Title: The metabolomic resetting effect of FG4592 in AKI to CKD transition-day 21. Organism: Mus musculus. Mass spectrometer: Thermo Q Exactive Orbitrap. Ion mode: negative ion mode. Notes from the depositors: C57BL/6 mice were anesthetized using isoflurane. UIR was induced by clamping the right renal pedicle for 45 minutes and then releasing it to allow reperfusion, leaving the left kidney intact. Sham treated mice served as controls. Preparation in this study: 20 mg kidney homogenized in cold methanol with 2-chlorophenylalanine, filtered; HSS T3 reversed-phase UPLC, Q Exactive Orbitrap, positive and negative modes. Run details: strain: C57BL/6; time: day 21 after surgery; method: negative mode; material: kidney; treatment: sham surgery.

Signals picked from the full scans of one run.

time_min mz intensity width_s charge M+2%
9.85 267.161 5.0e4 23 - -
9.86 428.018 7.6e4 16 - -
9.86 395.211 2.7e4 11 - -
9.86 142.923 1.2e5 36 - -
9.86 169.086 3.3e4 52 - -
9.87 363.179 4.7e4 4 - -
9.87 124.998 2.7e4 15 - -
9.89 136.998 2.8e5 13 - -
9.89 250.145 1.2e5 9 1 -
9.89 402.996 3.8e4 15 - -
9.89 183.076 2.6e4 32 - -
9.89 406.228 2.6e4 5 - -
9.90 177.091 4.2e4 12 - -
9.90 404.106 3.8e4 120 - -
9.90 347.012 3.7e4 25 - -
9.90 182.988 3.2e4 20 - -
9.91 381.196 9.4e4 4 - -
9.91 223.028 8.8e4 3 - -
9.91 213.149 6.1e4 16 - -
9.91 241.039 3.9e4 3 - -
9.91 378.196 2.7e4 16 - -
9.91 134.895 6.4e4 6 - -
9.91 275.097 2.8e4 8 - -
9.91 161.081 2.8e4 51 - -
9.91 124.050 2.6e4 13 - -
9.92 366.196 6.0e4 5 - -
9.93 284.097 4.8e5 5 1 -
9.93 380.212 2.6e5 5 1 -
9.93 440.233 4.7e4 3 - -
9.94 230.986 3.3e4 8 - -
9.95 458.223 4.1e4 4 - -
9.95 125.899 3.7e4 9 - -
9.95 319.123 3.3e4 4 - -
9.96 397.227 1.6e5 4 1 -
9.96 248.961 2.8e4 30 - -
9.96 249.023 2.6e4 2 - -
9.97 241.119 3.2e4 19 - -
9.98 329.234 1.2e5 12 - -
9.98 212.057 5.3e4 14 - -
9.98 125.899 4.0e4 5 - -
